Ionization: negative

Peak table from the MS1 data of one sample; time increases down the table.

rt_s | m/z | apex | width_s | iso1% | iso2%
774 | 173.829 | 8.5e0 | 6 | - | -
774 | 713.157 | 8.1e0 | 4 | - | -
774 | 206.976 | 7.8e0 | 4 | - | -
774 | 103.917 | 6.4e0 | 4 | - | -
775 | 320.730 | 6.1e0 | 4 | - | -
775 | 141.869 | 5.1e0 | 4 | - | -
775 | 136.875 | 3.2e1 | 6 | - | -
775 | 112.984 | 6.1e0 | 6 | - | -
776 | 182.857 | 1.2e1 | 5 | - | -
777 | 207.827 | 6.1e0 | 4 | - | -
778 | 140.869 | 1.1e1 | 4 | - | -
778 | 102.912 | 6.1e0 | 4 | - | -
778 | 137.009 | 2.4e1 | 8 | - | -
778 | 180.860 | 1.9e1 | 3 | - | -
778 | 117.927 | 1.8e1 | 6 | - | -
778 | 127.877 | 1.3e1 | 4 | - | -
779 | 134.885 | 5.2e1 | 5 | - | -
779 | 199.807 | 3.2e1 | 10 | - | -
779 | 161.858 | 1.3e1 | 6 | - | -
779 | 184.858 | 7.1e0 | 4 | - | -
780 | 112.991 | 1.2e1 | 5 | - | -
780 | 138.871 | 3.2e1 | 15 | - | -
780 | 164.836 | 1.8e1 | 6 | - | -
781 | 171.833 | 7.3e0 | 5 | - | -
781 | 210.823 | 5.9e0 | 11 | - | -
781 | 128.878 | 5.1e0 | 3 | - | -
781 | 171.889 | 5.1e0 | 4 | - | -
781 | 132.919 | 4.1e0 | 6 | - | -
781 | 162.839 | 3.6e1 | 21 | - | -
782 | 163.867 | 1.2e1 | 5 | - | -
782 | 100.931 | 2.9e1 | 6 | - | -
782 | 178.867 | 1.6e1 | 6 | - | -
783 | 174.828 | 4.7e1 | 5 | - | -
783 | 159.865 | 1.1e1 | 5 | - | -
784 | 405.266 | 2.0e1 | 10 | - | -
784 | 451.338 | 7.1e0 | 5 | - | -
784 | 495.340 | 5.1e0 | 3 | - | -
784 | 176.832 | 1.8e1 | 3 | - | -
784 | 125.876 | 1.3e1 | 7 | - | -
785 | 199.801 | 2.6e1 | 4 | - | -
785 | 117.928 | 2.2e1 | 9 | - | -
785 | 487.301 | 7.1e0 | 4 | - | -
785 | 316.726 | 1.5e1 | 8 | - | -
785 | 328.754 | 8.5e0 | 5 | - | -
786 | 146.903 | 9.1e0 | 3 | - | -
786 | 321.219 | 9.1e0 | 3 | - | -
786 | 173.830 | 8.0e0 | 3 | - | -
786 | 160.839 | 3.2e1 | 5 | - | -
786 | 141.868 | 1.1e1 | 7 | - | -
786 | 102.929 | 5.6e0 | 4 | - | -
787 | 127.872 | 1.3e1 | 15 | - | -
787 | 113.924 | 7.1e0 | 5 | - | -
787 | 162.985 | 7.1e0 | 5 | - | -
787 | 153.871 | 8.1e0 | 8 | - | -
788 | 216.856 | 7.1e0 | 4 | - | -
788 | 129.937 | 4.4e0 | 5 | - | -
788 | 176.826 | 1.7e1 | 7 | - | -
788 | 406.270 | 6.1e0 | 6 | - | -
788 | 102.910 | 6.0e0 | 7 | - | -
789 | 182.857 | 1.3e1 | 4 | - | -
789 | 467.316 | 6.1e0 | 5 | - | -
789 | 733.559 | 4.1e0 | 4 | - | -
790 | 171.840 | 9.1e0 | 4 | - | -
791 | 887.693 | 8.1e0 | 3 | - | -
792 | 180.858 | 1.7e1 | 10 | - | -
792 | 129.866 | 9.1e0 | 3 | - | -
792 | 641.464 | 5.1e0 | 4 | - | -
792 | 174.831 | 5.9e1 | 9 | - | -
792 | 137.007 | 3.0e1 | 18 | - | -
792 | 138.874 | 2.8e1 | 7 | - | -
792 | 159.873 | 1.2e1 | 7 | - | -
792 | 184.862 | 6.1e0 | 3 | - | -
793 | 104.917 | 7.1e0 | 5 | - | -
793 | 206.979 | 5.1e0 | 6 | - | -
794 | 314.738 | 1.3e1 | 5 | - | -
794 | 103.913 | 5.1e0 | 6 | - | -
794 | 101.932 | 9.4e0 | 5 | - | -
794 | 128.929 | 8.1e0 | 3 | - | -
794 | 171.833 | 8.1e0 | 7 | - | -
794 | 304.693 | 6.1e0 | 3 | - | -
795 | 100.929 | 3.7e1 | 5 | - | -
795 | 117.929 | 2.4e1 | 12 | - | -
795 | 140.866 | 1.1e1 | 7 | - | -
795 | 162.986 | 7.1e0 | 4 | - | -
795 | 197.806 | 4.6e1 | 4 | - | -
795 | 178.857 | 1.0e1 | 3 | - | -
795 | 113.931 | 4.2e0 | 6 | - | -
796 | 620.245 | 5.1e0 | 4 | - | -
797 | 201.806 | 6.1e0 | 3 | - | -
797 | 169.870 | 4.1e0 | 4 | - | -
797 | 486.280 | 2.5e1 | 9 | - | -
797 | 182.859 | 1.3e1 | 4 | - | -
797 | 103.920 | 5.1e0 | 4 | - | -
798 | 182.865 | 1.2e1 | 6 | - | -
799 | 134.894 | 4.3e1 | 3 | - | -
799 | 178.863 | 1.8e1 | 6 | - | -
799 | 176.826 | 1.2e1 | 4 | - | -
800 | 102.910 | 1.0e1 | 6 | - | -
800 | 146.937 | 8.1e0 | 5 | - | -
800 | 160.841 | 3.8e1 | 20 | - | -
800 | 138.871 | 3.6e1 | 6 | - | -
800 | 162.841 | 3.4e1 | 3 | - | -
800 | 117.926 | 2.4e1 | 13 | - | -
800 | 112.985 | 1.3e1 | 17 | - | -
800 | 326.763 | 1.2e1 | 5 | - | -
801 | 174.828 | 5.1e1 | 13 | - | -
801 | 102.950 | 1.0e1 | 7 | - | -
801 | 210.813 | 5.1e0 | 4 | - | -
801 | 234.819 | 5.1e0 | 3 | - | -
801 | 100.930 | 3.6e1 | 7 | - | -
801 | 164.834 | 1.4e1 | 6 | - | -
801 | 114.942 | 1.3e1 | 4 | - | -
802 | 137.012 | 1.8e1 | 3 | - | -
803 | 311.167 | 1.9e1 | 5 | - | -
803 | 325.187 | 1.7e1 | 5 | - | -
804 | 118.900 | 9.8e0 | 7 | - | -
804 | 192.828 | 5.1e0 | 5 | - | -
804 | 324.768 | 1.0e1 | 5 | - | -
804 | 101.930 | 8.1e0 | 4 | - | -
804 | 108.899 | 4.1e0 | 4 | - | -
805 | 182.857 | 2.0e1 | 4 | - | -
805 | 178.867 | 1.6e1 | 5 | - | -
805 | 161.864 | 1.4e1 | 8 | - | -
805 | 128.879 | 5.7e0 | 4 | - | -
806 | 134.883 | 4.8e1 | 7 | - | -
806 | 138.875 | 2.5e1 | 4 | - | -
806 | 332.744 | 4.1e0 | 6 | - | -
806 | 100.933 | 3.8e1 | 5 | - | -
807 | 164.837 | 1.5e1 | 3 | - | -
807 | 663.536 | 6.1e0 | 6 | - | -
808 | 137.011 | 2.7e1 | 4 | - | -
808 | 486.286 | 2.5e1 | 4 | - | -
808 | 318.736 | 1.9e1 | 7 | - | -
808 | 128.927 | 8.1e0 | 4 | - | -
808 | 136.872 | 3.5e1 | 9 | - | -
808 | 162.841 | 2.7e1 | 9 | - | -
808 | 713.181 | 1.2e1 | 4 | - | -
809 | 210.825 | 8.1e0 | 4 | - | -
809 | 102.910 | 6.4e0 | 5 | - | -
809 | 125.874 | 1.4e1 | 7 | - | -
810 | 178.868 | 1.2e1 | 4 | - | -
810 | 114.934 | 1.2e1 | 10 | - | -
811 | 311.168 | 1.6e1 | 4 | - | -
811 | 199.854 | 1.3e1 | 5 | - | -
811 | 113.925 | 6.1e0 | 4 | - | -
811 | 160.846 | 2.7e1 | 5 | - | -
811 | 102.933 | 1.1e1 | 4 | - | -
812 | 158.937 | 5.1e0 | 3 | - | -
812 | 762.480 | 4.8e0 | 5 | - | -
812 | 405.269 | 3.7e1 | 8 | - | -
812 | 153.870 | 7.1e0 | 7 | - | -
812 | 200.856 | 5.8e0 | 4 | - | -
812 | 178.979 | 5.7e0 | 4 | - | -
812 | 310.747 | 5.1e0 | 5 | - | -
813 | 102.915 | 8.7e0 | 5 | - | -
813 | 163.863 | 7.6e0 | 7 | - | -
813 | 178.861 | 1.8e1 | 3 | - | -
814 | 316.730 | 1.6e1 | 5 | - | -
814 | 137.007 | 2.4e1 | 9 | - | -
815 | 101.934 | 1.0e1 | 6 | - | -
815 | 713.176 | 9.6e0 | 4 | - | -
815 | 197.850 | 7.1e0 | 4 | - | -
815 | 180.861 | 2.0e1 | 3 | - | -
815 | 321.216 | 1.5e1 | 5 | - | -
816 | 134.886 | 5.3e1 | 5 | - | -
816 | 263.162 | 3.0e1 | 4 | - | -
816 | 184.859 | 1.1e1 | 6 | - | -
816 | 685.497 | 6.1e0 | 5 | - | -
816 | 472.681 | 5.1e0 | 6 | - | -
817 | 486.285 | 2.1e1 | 4 | - | -
817 | 136.875 | 4.9e1 | 9 | - | -
817 | 140.865 | 1.7e1 | 4 | - | -
817 | 164.841 | 1.5e1 | 4 | - | -
817 | 129.868 | 8.1e0 | 4 | - | -
817 | 593.223 | 5.1e0 | 6 | - | -
818 | 263.168 | 3.5e1 | 4 | - | -
818 | 117.928 | 2.3e1 | 16 | - | -
818 | 293.182 | 1.8e1 | 6 | - | -
818 | 102.941 | 1.5e1 | 6 | - | -
818 | 114.939 | 1.4e1 | 6 | - | -
818 | 164.836 | 1.3e1 | 8 | - | -
818 | 128.876 | 4.1e0 | 5 | - | -
818 | 163.866 | 6.8e0 | 6 | - | -
819 | 195.813 | 2.9e1 | 9 | - | -
819 | 118.899 | 1.4e1 | 5 | - | -
819 | 174.829 | 5.5e1 | 20 | - | -
819 | 199.854 | 1.5e1 | 6 | - | -
819 | 127.906 | 7.8e0 | 3 | - | -
819 | 141.871 | 6.9e0 | 6 | - | -
820 | 144.898 | 6.1e0 | 5 | - | -
820 | 406.259 | 1.2e1 | 2 | - | -
820 | 157.868 | 5.1e0 | 5 | - | -
821 | 162.839 | 2.7e1 | 15 | - | -
822 | 214.821 | 1.0e1 | 5 | - | -
823 | 263.162 | 3.0e1 | 10 | - | -
823 | 683.507 | 1.1e1 | 4 | - | -
823 | 101.931 | 7.5e0 | 5 | - | -
823 | 163.852 | 7.2e0 | 4 | - | -
823 | 178.864 | 1.4e1 | 7 | - | -
823 | 127.873 | 1.1e1 | 3 | - | -
823 | 158.940 | 6.1e0 | 4 | - | -
824 | 160.841 | 2.6e1 | 6 | - | -
824 | 184.851 | 7.2e0 | 3 | - | -
824 | 192.891 | 6.1e0 | 5 | - | -
824 | 197.806 | 3.0e1 | 7 | - | -
825 | 137.005 | 2.2e1 | 4 | - | -
826 | 113.925 | 1.3e1 | 6 | - | -
826 | 407.261 | 1.3e1 | 4 | - | -
827 | 173.828 | 1.1e1 | 2 | - | -
827 | 112.983 | 1.0e1 | 8 | - | -
827 | 134.986 | 5.1e0 | 5 | - | -
828 | 102.944 | 1.3e1 | 3 | - | -
829 | 160.841 | 2.2e1 | 17 | - | -
829 | 199.853 | 1.8e1 | 6 | - | -
829 | 324.750 | 1.6e1 | 5 | - | -
829 | 110.941 | 7.1e0 | 5 | - | -
829 | 128.931 | 6.1e0 | 4 | - | -
830 | 137.009 | 2.1e1 | 5 | - | -
830 | 125.870 | 1.1e1 | 7 | - | -
831 | 199.803 | 2.3e1 | 16 | - | -
831 | 118.902 | 1.2e1 | 3 | - | -
831 | 216.820 | 1.0e1 | 6 | - | -
831 | 127.871 | 1.0e1 | 7 | - | -
831 | 112.987 | 9.1e0 | 3 | - | -
831 | 138.871 | 3.6e1 | 26 | - | -
831 | 182.863 | 1.6e1 | 12 | - | -
832 | 316.733 | 1.6e1 | 6 | - | -
832 | 569.361 | 7.6e0 | 4 | - | -
833 | 197.809 | 3.2e1 | 15 | - | -
834 | 174.829 | 5.5e1 | 21 | - | -
834 | 293.172 | 1.6e1 | 10 | - | -
834 | 200.859 | 8.8e0 | 5 | - | -
834 | 407.269 | 6.1e0 | 5 | - | -
834 | 902.675 | 1.4e1 | 6 | - | -
834 | 395.246 | 6.1e0 | 6 | - | -
835 | 137.006 | 2.0e1 | 13 | - | -
835 | 120.900 | 6.1e0 | 17 | - | -
835 | 312.750 | 6.0e0 | 4 | - | -
835 | 160.846 | 2.2e1 | 8 | - | -
835 | 101.926 | 1.7e1 | 4 | - | -
836 | 162.838 | 2.5e1 | 11 | - | -
836 | 197.806 | 2.4e1 | 10 | - | -
836 | 112.983 | 1.3e1 | 6 | - | -
836 | 314.730 | 1.1e1 | 3 | - | -
837 | 322.761 | 8.1e0 | 5 | - | -
837 | 485.274 | 4.3e1 | 6 | - | -
837 | 176.830 | 1.5e1 | 3 | - | -
837 | 159.874 | 1.0e1 | 5 | - | -
837 | 183.015 | 8.1e0 | 4 | - | -
838 | 118.928 | 1.2e1 | 6 | - | -
838 | 901.681 | 1.6e1 | 9 | - | -
838 | 321.209 | 1.4e1 | 9 | - | -
840 | 326.750 | 2.1e1 | 4 | - | -
840 | 569.335 | 7.1e0 | 3 | - | -
840 | 621.040 | 6.1e0 | 5 | - | -
841 | 485.284 | 4.8e1 | 14 | - | -
841 | 406.266 | 2.0e1 | 3 | - | -
841 | 318.729 | 1.5e1 | 6 | - | -
841 | 208.823 | 1.1e1 | 5 | - | -
841 | 102.949 | 8.1e0 | 4 | - | -
842 | 134.889 | 4.8e1 | 2 | - | -
842 | 178.863 | 1.8e1 | 6 | - | -
842 | 125.870 | 9.1e0 | 4 | - | -
842 | 128.930 | 9.1e0 | 4 | - | -
843 | 125.929 | 1.1e1 | 5 | - | -
843 | 114.935 | 1.3e1 | 6 | - | -
843 | 118.902 | 9.1e0 | 2 | - | -
844 | 138.870 | 3.0e1 | 19 | - | -
844 | 137.010 | 2.0e1 | 12 | - | -
844 | 140.868 | 1.7e1 | 6 | - | -
844 | 210.833 | 9.1e0 | 5 | - | -
844 | 180.860 | 1.7e1 | 9 | - | -
844 | 199.797 | 9.1e0 | 4 | - | -
845 | 134.894 | 3.3e1 | 5 | - | -
845 | 326.749 | 1.4e1 | 5 | - | -
845 | 112.988 | 1.2e1 | 4 | - | -
845 | 199.853 | 2.2e1 | 3 | - | -
845 | 887.683 | 1.9e1 | 9 | - | -
845 | 118.924 | 7.4e0 | 4 | - | -
846 | 136.876 | 4.5e1 | 6 | - | -
846 | 195.803 | 1.3e1 | 6 | - | -
846 | 312.735 | 1.0e1 | 5 | - | -
846 | 164.840 | 1.0e1 | 4 | - | -
847 | 136.872 | 4.7e1 | 11 | - | -
847 | 197.807 | 2.4e1 | 8 | - | -
847 | 429.811 | 5.1e0 | 5 | - | -
848 | 180.859 | 2.1e1 | 3 | - | -
848 | 683.538 | 1.2e1 | 9 | - | -
848 | 161.864 | 2.0e1 | 8 | - | -
848 | 199.803 | 1.5e1 | 7 | - | -
848 | 195.803 | 1.3e1 | 6 | - | -
848 | 127.873 | 9.1e0 | 4 | - | -
849 | 176.826 | 2.2e1 | 3 | - | -
849 | 208.827 | 1.4e1 | 5 | - | -
849 | 192.885 | 7.1e0 | 4 | - | -
849 | 277.159 | 6.1e0 | 4 | - | -
849 | 100.931 | 5.3e1 | 37 | - | -
849 | 140.863 | 1.4e1 | 6 | - | -
849 | 160.840 | 1.4e1 | 4 | - | -
849 | 321.215 | 1.3e1 | 9 | - | -
850 | 903.667 | 5.9e0 | 4 | - | -
850 | 137.007 | 1.9e1 | 10 | - | -
850 | 698.500 | 8.8e0 | 4 | - | -
850 | 169.899 | 7.1e0 | 3 | - | -
851 | 637.157 | 1.4e1 | 4 | - | -
851 | 162.837 | 2.0e1 | 14 | - | -
852 | 901.690 | 2.0e1 | 6 | - | -
852 | 182.860 | 1.8e1 | 8 | - | -
852 | 406.269 | 3.3e1 | 10 | - | -
852 | 216.847 | 9.3e0 | 3 | - | -
853 | 325.182 | 3.6e1 | 8 | - | -
853 | 180.863 | 2.3e1 | 5 | - | -
853 | 451.326 | 1.9e1 | 4 | - | -
853 | 102.935 | 1.1e1 | 6 | - | -
853 | 293.176 | 1.7e1 | 4 | - | -
853 | 137.876 | 8.1e0 | 5 | - | -
854 | 902.682 | 2.1e1 | 5 | - | -
854 | 183.014 | 8.1e0 | 5 | - | -
854 | 134.885 | 5.8e1 | 6 | - | -
855 | 176.825 | 1.8e1 | 5 | - | -
855 | 316.722 | 1.6e1 | 6 | - | -
855 | 118.927 | 1.3e1 | 5 | - | -
855 | 120.899 | 7.1e0 | 6 | - | -
856 | 606.254 | 2.2e1 | 5 | - | -
856 | 159.871 | 1.5e1 | 9 | - | -
856 | 218.823 | 8.1e0 | 4 | - | -
856 | 113.931 | 5.1e0 | 5 | - | -
856 | 344.868 | 4.1e0 | 5 | - | -
857 | 263.164 | 2.9e1 | 5 | - | -
857 | 316.732 | 1.8e1 | 4 | - | -
857 | 101.933 | 1.2e1 | 5 | - | -
857 | 888.697 | 2.2e1 | 10 | - | -
858 | 411.258 | 2.7e1 | 10 | - | -
858 | 518.967 | 9.7e0 | 4 | - | -
858 | 110.942 | 6.7e0 | 3 | - | -
859 | 208.825 | 1.3e1 | 3 | - | -
859 | 112.983 | 1.1e1 | 5 | - | -
859 | 199.850 | 1.8e1 | 3 | - | -
859 | 903.684 | 1.3e1 | 3 | - | -
860 | 883.671 | 1.1e1 | 3 | - | -
861 | 465.328 | 2.2e1 | 6 | - | -
861 | 160.838 | 1.4e1 | 3 | - | -
861 | 102.913 | 1.1e1 | 11 | - | -
861 | 299.264 | 1.0e1 | 5 | - | -
861 | 312.724 | 7.1e0 | 4 | - | -
862 | 684.514 | 9.1e0 | 5 | - | -
862 | 157.931 | 6.1e0 | 5 | - | -
862 | 324.756 | 1.9e1 | 6 | - | -
863 | 137.010 | 1.5e1 | 5 | - | -
863 | 781.532 | 9.1e0 | 3 | - | -
863 | 887.694 | 2.9e1 | 3 | - | -
863 | 249.152 | 8.1e0 | 9 | - | -
864 | 206.832 | 1.0e1 | 9 | - | -
864 | 263.164 | 3.5e1 | 6 | - | -
864 | 197.813 | 1.5e1 | 4 | - | -
864 | 112.987 | 1.4e1 | 7 | - | -
864 | 712.520 | 8.1e0 | 2 | - | -
864 | 714.187 | 6.5e0 | 5 | - | -
865 | 138.872 | 3.2e1 | 9 | - | -
865 | 606.266 | 3.0e1 | 8 | - | -
865 | 902.684 | 1.9e1 | 4 | - | -
865 | 411.264 | 1.7e1 | 5 | - | -
865 | 466.320 | 7.4e0 | 4 | - | -
865 | 452.322 | 6.4e0 | 4 | - | -
866 | 136.872 | 4.1e1 | 4 | - | -
866 | 101.930 | 1.4e1 | 5 | - | -
866 | 125.930 | 1.3e1 | 3 | - | -
866 | 140.873 | 1.1e1 | 8 | - | -
866 | 508.955 | 7.1e0 | 3 | - | -
866 | 178.870 | 2.0e1 | 5 | - | -
866 | 411.245 | 1.0e1 | 7 | - | -
866 | 125.871 | 1.0e1 | 4 | - | -
866 | 322.763 | 9.1e0 | 5 | - | -
866 | 135.895 | 7.2e0 | 5 | - | -
867 | 485.284 | 4.7e1 | 11 | - | -
867 | 208.821 | 1.6e1 | 4 | - | -
867 | 429.804 | 7.1e0 | 6 | - | -
868 | 176.826 | 2.1e1 | 4 | - | -
868 | 162.836 | 1.3e1 | 6 | - | -
868 | 184.851 | 9.4e0 | 4 | - | -
868 | 947.692 | 4.1e0 | 6 | - | -
869 | 180.861 | 2.5e1 | 5 | - | -
869 | 163.869 | 1.2e1 | 4 | - | -
869 | 171.897 | 9.1e0 | 5 | - | -
870 | 326.752 | 1.4e1 | 4 | - | -
870 | 320.721 | 1.4e1 | 7 | - | -
870 | 471.333 | 6.1e0 | 5 | - | -
871 | 200.854 | 1.5e1 | 6 | - | -
871 | 208.817 | 1.5e1 | 4 | - | -
871 | 104.910 | 1.0e1 | 5 | - | -
871 | 407.270 | 1.3e1 | 4 | - | -
871 | 270.870 | 5.2e0 | 3 | - | -
872 | 199.855 | 1.8e1 | 3 | - | -
872 | 113.928 | 1.2e1 | 5 | - | -
872 | 481.326 | 2.2e1 | 9 | - | -
873 | 711.496 | 1.6e1 | 5 | - | -
873 | 572.431 | 1.6e1 | 4 | - | -
873 | 102.937 | 1.5e1 | 8 | - | -
873 | 140.868 | 1.1e1 | 4 | - | -
873 | 466.334 | 1.1e1 | 4 | - | -
